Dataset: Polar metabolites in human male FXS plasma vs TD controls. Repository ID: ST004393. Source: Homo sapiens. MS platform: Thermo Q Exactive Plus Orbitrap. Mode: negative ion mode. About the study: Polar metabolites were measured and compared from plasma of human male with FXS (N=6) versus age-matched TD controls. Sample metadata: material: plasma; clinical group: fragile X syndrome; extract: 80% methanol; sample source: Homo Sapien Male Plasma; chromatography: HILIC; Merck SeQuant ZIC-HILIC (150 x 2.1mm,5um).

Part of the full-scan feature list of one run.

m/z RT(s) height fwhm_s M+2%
228.160 143 1.0e5 6 -
241.108 143 9.3e4 9 -
183.138 143 9.0e4 9 -
245.139 143 8.8e4 16 -
243.033 143 7.7e4 7 -
249.186 143 6.9e4 7 -
232.059 143 2.2e5 10 -
462.178 143 2.1e5 7 -
431.230 143 1.4e5 7 -
467.266 143 8.7e4 6 -
611.381 143 7.1e4 7 -
279.128 143 7.0e4 6 -
509.276 143 6.8e4 13 -
76.003 145 2.2e5 11 -
108.044 145 2.1e5 34 -
301.120 145 1.5e5 7 -
197.082 145 1.5e5 11 -
176.046 145 1.3e5 17 -
151.062 145 1.3e5 11 -
206.082 145 1.2e5 9 -
325.201 145 1.2e5 7 -
153.091 145 1.1e5 7 -
195.138 145 1.1e5 7 -
259.119 145 1.1e5 11 -
127.075 145 1.1e5 14 -
329.161 145 1.0e5 7 -
140.045 145 1.0e5 13 -
297.207 145 9.8e4 7 -
79.029 145 9.0e4 7 -
141.066 145 9.0e4 11 -
397.169 145 8.2e4 7 -
307.192 145 7.9e4 11 -
180.077 145 7.8e4 11 -
335.223 145 7.8e4 19 -
378.242 145 5.1e5 6 -
511.292 145 3.9e5 5 -
481.245 145 3.2e5 5 -
376.226 145 1.9e5 6 -
223.134 145 1.8e5 5 -
236.093 145 1.6e5 7 -
295.192 145 1.2e5 7 -
283.192 145 1.2e5 7 -
277.130 145 1.2e5 10 -
489.271 145 1.1e5 6 -
479.229 145 1.0e5 7 -
311.187 145 8.0e4 4 -
599.252 145 7.0e4 6 -
471.260 145 6.9e4 6 -
271.192 145 6.9e4 4 -
289.130 145 6.6e4 9 -
149.060 146 4.3e5 9 -
463.307 146 3.0e5 5 -
123.044 146 2.3e5 325 -
447.276 146 2.1e5 5 -
525.271 146 2.0e5 7 -
443.156 146 1.9e5 7 -
205.073 146 1.2e5 23 -
199.097 146 1.1e5 11 -
257.176 146 9.0e4 6 -
221.074 146 9.0e4 3 -
323.187 146 8.5e4 7 -
281.176 146 8.4e4 6 -
321.171 146 7.9e4 6 -
526.213 146 7.7e4 6 -
309.102 146 7.6e4 4 -
347.163 146 7.6e4 6 -
265.109 146 7.2e4 4 -
350.211 146 7.0e4 4 -
539.251 146 7.3e5 7 6
627.376 146 1.3e5 7 -
417.213 146 1.0e5 10 -
551.251 146 7.1e4 4 -
367.159 148 7.2e5 4 -
248.080 148 6.2e5 3 -
90.970 148 5.2e5 4 -
369.175 148 4.5e5 4 -
94.003 148 2.7e5 14 -
148.014 148 2.2e5 294 -
296.237 148 1.7e5 4 -
222.162 148 1.4e5 4 -
218.997 148 1.1e5 6 -
473.282 148 9.1e4 43 -
294.179 148 8.8e4 179 -
136.014 148 7.5e4 7 -
235.134 148 6.7e4 4 -
122.897 149 5.2e5 11 -
158.071 149 1.8e5 44 -
79.956 149 1.7e5 10 -
155.035 149 1.4e5 16 -
148.062 149 1.3e5 21 -
118.004 149 1.2e5 6 -
118.899 149 9.3e4 9 -
109.028 149 9.0e4 10 -
169.097 150 3.9e5 112 -
206.996 150 3.8e5 11 -
222.897 150 3.2e5 10 -
224.894 150 2.8e5 11 -
166.887 150 1.5e5 9 -
226.891 150 1.3e5 9 -
189.997 150 9.4e4 7 -
126.019 150 6.7e4 6 -
146.024 152 1.7e5 45 -
312.004 152 1.5e5 16 -
311.507 152 8.8e4 20 -
135.044 153 8.9e5 23 -
134.006 153 5.6e5 13 -
249.926 153 7.4e4 14 -
843.559 153 6.6e4 9 -
613.360 153 7.0e4 14 -
131.035 155 8.2e5 6 -
311.006 155 2.7e5 22 -
171.011 155 2.0e5 11 -
94.992 155 1.2e5 43 -
188.093 155 9.0e4 7 -
211.061 155 8.1e4 6 -
127.039 155 8.0e4 9 -
197.082 155 7.7e4 20 -
116.927 156 5.3e5 17 -
151.039 156 1.4e5 24 -
212.002 156 1.1e5 6 -
161.977 156 1.1e5 10 -
165.055 156 1.0e5 20 -
152.034 156 9.7e4 50 -
152.045 158 2.1e5 7 -
203.057 158 9.6e4 7 -
137.023 158 9.2e4 47 -
215.056 158 8.9e4 24 -
195.991 158 6.8e4 7 -
164.071 158 6.6e4 11 -
162.985 159 2.3e5 10 -
77.964 159 2.1e5 10 -
131.070 159 1.5e5 32 -
247.929 160 7.3e4 17 -
233.067 162 9.3e4 28 -
127.075 162 7.9e4 17 -
154.086 162 7.0e4 6 -
74.989 163 5.0e5 14 -
181.991 163 3.4e5 11 -
93.018 163 1.1e5 16 -
129.055 165 9.1e5 10 -
93.000 165 2.1e5 16 -
92.020 165 1.6e5 14 -
119.034 165 1.1e5 98 -
155.035 165 1.1e5 16 -
173.986 165 8.7e4 10 -
89.036 165 7.9e4 9 -
187.073 165 7.5e4 7 -
127.039 165 7.2e4 6 -
93.044 165 7.0e4 7 -
211.083 166 1.2e5 22 -
166.050 166 8.9e4 151 -
212.057 166 8.3e4 13 -
126.055 166 7.1e4 23 -
170.081 166 6.9e4 17 -
573.036 166 1.1e5 22 50
209.068 168 1.2e5 36 -
118.003 168 9.8e4 20 -
298.157 168 9.6e4 105 -
117.928 168 9.4e4 50 -
218.068 168 8.1e4 12 -
286.014 168 8.1e4 17 -
245.103 168 6.7e4 33 -
217.072 168 6.7e4 10 -
172.070 169 1.1e5 36 -
94.040 169 8.0e4 9 -
94.976 169 7.1e4 24 -
109.028 170 2.4e5 13 -
137.071 170 7.9e4 23 -
116.042 170 7.1e4 12 -
116.927 173 7.1e5 152 -
137.939 173 1.1e5 111 -
122.054 173 7.6e4 12 -
140.071 173 6.7e4 13 -
98.948 175 2.1e5 9 -
148.039 175 1.6e5 22 -
129.038 175 9.2e4 99 -
130.050 175 7.9e4 16 -
162.078 176 2.2e5 30 -
178.061 176 1.5e5 29 -
209.045 176 1.3e5 33 -
177.041 176 1.1e5 39 -
149.994 176 8.4e4 29 -
160.070 176 7.0e4 6 -
126.030 176 6.9e4 6 -
149.082 176 6.8e4 16 -
185.046 178 1.3e5 65 -
104.024 178 1.1e5 19 -
95.060 178 9.4e4 9 -
106.036 178 8.5e4 20 -
140.034 178 8.4e4 24 -
178.072 178 8.4e4 22 -
100.003 178 8.3e4 14 -
137.046 178 8.1e4 7 -
149.071 178 8.0e4 16 -
149.054 178 7.9e4 10 -
241.120 178 7.7e4 53 -
217.108 178 6.9e4 6 -
200.032 178 6.7e4 13 -
134.060 179 7.5e5 26 -
352.017 179 6.2e5 23 4
101.060 179 4.2e5 50 -
190.054 179 1.1e5 23 -
162.019 179 9.3e4 22 -
174.022 181 1.5e5 99 -
188.035 181 1.3e5 22 -
429.994 181 1.1e5 27 -
97.003 181 1.0e5 27 -
217.072 181 8.9e4 12 -
155.045 181 7.4e4 27 -
97.065 182 1.5e5 26 -
192.981 182 1.0e5 13 -
144.066 182 8.3e4 6 -
120.995 183 5.2e5 105 -
182.046 183 1.1e5 12 -
218.104 183 7.9e4 30 -
165.066 183 7.8e4 10 -
158.035 185 1.4e5 9 -
169.051 185 1.4e5 32 -
108.032 185 1.1e5 19 -
172.051 185 1.1e5 20 -
170.046 185 1.0e5 10 -
203.057 185 1.0e5 30 -
158.054 185 9.9e4 10 -
189.041 185 9.2e4 6 -
187.073 185 8.6e4 19 -
117.045 185 8.3e4 16 -
190.062 185 8.1e4 30 -
187.081 185 7.9e4 7 -
127.075 185 7.8e4 19 -
115.029 185 7.7e4 26 -
119.043 185 7.6e4 6 -
215.068 185 6.7e4 6 -
110.071 185 6.7e4 7 -
194.905 186 7.2e5 126 -
121.028 186 3.7e5 81 -
79.956 186 3.6e5 20 -
516.014 186 2.7e5 14 38
92.032 186 1.2e5 24 -
154.061 186 1.0e5 23 -
140.071 186 9.6e4 16 -
144.019 186 8.7e4 14 -
84.019 186 7.5e4 10 -
170.081 186 7.5e4 36 -
137.046 186 7.3e4 7 -
386.955 186 7.0e4 13 -
164.065 186 7.0e4 9 -
158.081 186 6.9e4 14 -
145.061 188 1.1e5 36 -
144.045 188 1.1e5 24 -
130.065 188 8.4e4 13 -
308.978 188 7.0e4 12 -
143.070 189 1.0e5 83 -
155.107 189 8.5e4 19 -
156.066 189 7.2e4 14 -
90.026 189 7.1e4 10 -
210.931 191 9.6e4 43 -
130.929 192 5.9e5 13 -
86.939 192 2.2e5 13 -
204.981 192 2.2e5 10 -
206.046 192 8.8e4 20 -
238.108 193 1.8e5 89 -
100.984 193 9.5e4 68 -
168.049 193 7.3e4 13 -
327.180 193 7.3e4 112 -
115.014 195 1.8e5 7 -
126.019 195 1.2e5 40 -
72.992 195 1.1e5 37 -
359.081 195 1.1e5 19 -
217.072 195 8.9e4 13 -
220.101 195 7.8e4 3 -
110.035 196 6.5e5 7 -
99.019 196 6.0e5 50 -
108.019 196 5.9e5 7 -
114.018 196 5.2e5 49 -
125.035 196 4.9e5 45 -
138.066 196 4.5e5 7 -
76.003 196 3.3e5 13 -
94.003 196 3.3e5 6 -
111.055 196 3.3e5 46 -
96.055 196 3.0e5 50 -
134.071 196 2.9e5 19 -
135.067 196 2.7e5 26 -
227.997 196 2.2e5 11 -
147.030 196 2.0e5 4 -
188.071 196 1.9e5 14 -
148.062 196 1.6e5 45 -
199.073 196 1.6e5 6 -
140.046 196 1.5e5 7 -
115.050 196 1.4e5 13 -
205.073 196 1.4e5 27 -
151.062 196 1.4e5 6 -
153.030 196 1.3e5 55 -
79.029 196 1.2e5 9 -
152.985 196 1.2e5 10 -
121.003 196 1.2e5 55 -
94.040 196 1.2e5 6 -
84.027 196 1.1e5 35 -
141.066 196 1.0e5 53 -
136.990 196 9.9e4 23 -
215.068 196 9.2e4 4 -
146.046 196 9.0e4 10 -
149.054 196 8.7e4 6 -
154.086 196 7.8e4 37 -
254.116 196 7.6e4 11 -
139.003 196 7.6e4 30 -
135.038 196 7.3e4 7 -
219.088 196 7.1e4 10 -
259.010 199 5.4e5 13 -
541.266 199 3.4e5 41 -
176.038 201 2.6e5 20 -
222.992 201 1.4e5 10 -
124.990 201 8.4e4 13 -
151.050 202 4.4e5 20 -
202.050 202 2.9e5 17 -
149.986 202 1.4e5 11 -
189.041 202 1.2e5 6 -
199.018 202 1.2e5 14 -
79.029 202 1.1e5 17 -
154.061 202 9.6e4 20 -
180.077 202 9.2e4 9 -
186.113 202 8.8e4 14 -
331.061 202 7.8e4 13 -
215.038 202 7.5e4 7 -
195.067 202 6.8e4 6 -
94.982 202 6.8e4 9 -
123.030 204 8.3e4 20 -
135.038 204 6.8e4 9 -
158.081 204 6.7e4 7 -
542.270 204 1.0e5 38 -
172.991 205 2.9e5 6 -
123.901 205 2.6e5 6 -
90.970 205 1.8e5 7 -
367.159 205 1.7e5 4 -
556.326 205 1.3e5 4 -
369.175 205 1.1e5 4 -
313.931 205 8.8e4 4 -
220.976 206 3.6e5 9 2
130.050 206 8.1e4 29 -
89.036 206 6.6e4 23 -
206.046 208 6.9e4 26 -
239.092 209 1.6e5 35 -
149.994 209 7.4e4 36 -
139.003 209 6.7e4 10 -
227.104 211 1.3e5 42 -
213.012 211 8.4e4 17 -
187.098 211 8.1e4 30 -
174.961 211 7.3e4 16 -
94.976 211 7.3e4 16 -
138.055 212 7.8e4 58 -
155.035 215 1.6e5 20 -
172.070 215 1.3e5 19 -
119.043 215 7.1e4 6 -
229.000 215 7.1e4 12 -
220.101 215 7.1e4 21 -
222.992 217 2.6e5 10 -
115.029 217 1.3e5 17 -
201.089 217 1.2e5 7 -
197.083 217 1.1e5 24 -
187.073 217 9.6e4 9 -
151.006 217 9.3e4 13 -
180.077 217 9.2e4 6 -
189.041 217 9.0e4 10 -
121.059 217 8.6e4 23 -
158.054 217 8.2e4 12 -
190.061 217 7.8e4 9 -
181.051 217 7.6e4 9 -
149.071 217 7.4e4 16 -
94.040 217 7.4e4 26 -
149.082 217 7.2e4 6 -
164.071 217 6.6e4 23 -
227.997 218 7.9e5 12 -
87.044 218 4.3e5 37 -
203.997 218 1.6e5 14 -
193.061 218 6.9e4 19 -
111.008 219 2.4e5 333 -
241.976 219 2.3e5 12 -
144.066 219 1.0e5 45 -
148.039 219 9.6e4 42 -
123.901 219 7.2e4 17 -
177.022 222 6.0e5 16 -
152.001 222 4.8e5 23 -
197.067 224 3.1e5 27 -
100.998 224 1.0e5 26 -
154.050 224 7.9e4 13 -
185.111 225 1.1e5 215 -
84.019 225 9.6e4 14 -
127.039 225 9.5e4 33 -
160.070 225 8.1e4 14 -
215.068 225 7.5e4 16 -
72.008 225 6.6e4 9 -
215.001 227 1.0e5 13 -
117.927 228 9.2e4 47 -
105.018 228 8.5e4 16 -
132.044 228 8.1e4 9 -
79.956 229 3.0e5 9 -
213.001 229 1.4e5 9 -
144.029 229 1.2e5 27 -
112.003 229 7.4e4 9 -
206.046 229 6.7e4 16 -
463.945 230 1.2e5 10 -
